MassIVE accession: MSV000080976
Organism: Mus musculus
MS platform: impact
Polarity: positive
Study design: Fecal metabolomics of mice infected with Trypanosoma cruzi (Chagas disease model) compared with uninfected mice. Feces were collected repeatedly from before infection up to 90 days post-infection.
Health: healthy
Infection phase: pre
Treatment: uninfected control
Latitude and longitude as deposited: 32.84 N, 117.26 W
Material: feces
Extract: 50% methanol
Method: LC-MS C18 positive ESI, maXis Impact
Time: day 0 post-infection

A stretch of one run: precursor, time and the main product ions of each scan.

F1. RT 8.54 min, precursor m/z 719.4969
#Ion m/z  Abundance
99.084  417
101.102  230
103.046  312
115.080  545
117.094  1000
157.106  309
157.126  260
175.138  566
233.181  661
234.183  217
306.284  247
313.203  477
317.154  303
331.209  241
375.202  466
389.252  678
390.256  236
433.239  347
447.297  396
505.331  255
549.322  309
563.384  263
607.372  323
665.404  236
666.430  228
692.470  271
715.966  233
717.988  222

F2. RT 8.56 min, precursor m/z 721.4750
#Ion m/z  Abundance
81.036  14
87.049  28
99.086  13
103.044  22
115.080  16
117.096  82
157.125  31
175.138  56
186.128  32
215.149  16
233.180  22
313.202  15
331.210  25
375.204  30
389.252  17
433.247  23
447.295  39
491.286  28
549.322  24
563.376  16
607.366  35
665.407  32
666.408  15
692.469  15
718.244  14
718.446  14
718.790  15
721.475  1000

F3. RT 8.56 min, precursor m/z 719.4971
#Ion m/z  Abundance
99.086  308
103.043  359
117.096  813
118.098  195
133.088  290
157.128  408
175.136  1000
215.166  200
233.180  326
255.163  203
291.219  208
317.159  300
375.200  516
389.254  323
433.246  264
447.287  233
505.324  295
549.323  500
563.376  236
607.370  280
665.414  379
692.961  280
719.495  210

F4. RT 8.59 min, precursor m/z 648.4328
#Ion m/z  Abundance
108.090  48
117.096  151
133.089  57
157.127  59
313.204  57
337.237  44
389.249  80
447.296  51
505.336  61
569.310  61
612.415  289
612.914  148
613.419  90
621.428  46
635.404  42
645.081  81
645.411  64
645.463  87
645.746  50
646.386  52
648.429  1000

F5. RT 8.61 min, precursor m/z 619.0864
#Ion m/z  Abundance
115.079  331
117.096  1000
133.093  669
157.127  324
166.096  352
175.136  605
313.200  398
319.229  479
321.246  384
331.208  356
371.238  363
389.250  687
447.300  497
455.285  408
481.265  423
505.341  834
514.313  327
540.294  285
542.837  296
563.379  430
597.346  440

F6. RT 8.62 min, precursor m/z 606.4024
#Ion m/z  Abundance
99.087  45
117.095  94
133.093  50
175.138  73
233.178  64
313.204  50
329.194  41
331.215  95
389.257  104
404.237  56
447.296  170
462.275  72
491.296  44
505.337  73
520.832  38
553.327  45
563.374  62
603.402  100
604.372  70
604.687  47
606.396  1000

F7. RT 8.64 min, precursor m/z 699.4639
#Ion m/z  Abundance
87.050  21
99.086  38
115.080  21
117.061  19
117.095  47
133.091  26
157.126  19
175.137  69
186.130  15
233.177  34
255.156  16
313.199  16
331.180  20
331.214  28
387.238  15
389.218  17
389.252  35
447.257  42
447.299  18
505.293  15
505.339  21
563.353  35
564.342  22
621.377  25
670.456  24
670.956  25
679.434  32
699.461  1000

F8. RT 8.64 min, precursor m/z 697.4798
#Ion m/z  Abundance
99.082  261
101.102  340
115.081  406
117.058  802
117.094  1000
133.091  490
157.110  557
175.137  959
186.113  503
186.130  487
233.142  384
233.177  544
313.206  245
331.209  421
389.215  311
389.254  522
407.236  289
447.297  566
505.303  497
563.344  742
564.358  302
621.378  371
670.462  906
670.970  670
671.459  314
679.420  393

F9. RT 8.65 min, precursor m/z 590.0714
#Ion m/z  Abundance
99.086  305
115.079  299
117.094  1000
133.088  299
313.199  614
331.214  282
371.246  282
389.254  740
390.248  263
447.293  792
448.298  334
505.333  451
527.336  305
563.378  929
567.344  805
585.885  322
586.706  428
587.043  289
588.380  305

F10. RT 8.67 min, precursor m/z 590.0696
#Ion m/z  Abundance
81.037  420
117.096  1000
133.091  562
157.104  362
175.139  616
177.114  304
233.181  283
313.196  359
331.212  391
353.708  286
371.241  598
389.256  565
393.214  645
394.222  290
411.250  475
447.292  957
448.308  370
498.321  323
505.329  692
506.341  290
553.851  308
563.384  315
567.335  496
587.052  551
587.546  417
588.544  275

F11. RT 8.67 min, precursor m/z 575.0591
#Ion m/z  Abundance
89.063  448
117.095  1000
133.091  662
157.127  524
175.097  367
175.137  667
177.114  481
233.179  481
313.199  543
331.221  533
349.185  529
389.223  376
389.254  505
407.230  367
429.283  524
447.291  1000
448.295  390
465.269  367
505.331  605
523.320  467
573.429  529

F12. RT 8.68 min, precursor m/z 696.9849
#Ion m/z  Abundance
87.050  338
99.086  194
108.090  220
115.079  210
117.059  363
117.096  821
133.089  248
144.081  238
175.137  547
177.123  199
186.127  281
233.179  435
389.226  212
389.254  245
447.271  240
505.297  350
563.339  261
621.408  261
639.427  228
670.456  366
670.953  376
679.429  284
688.926  197
693.476  1000
693.777  205
693.978  737
694.472  389
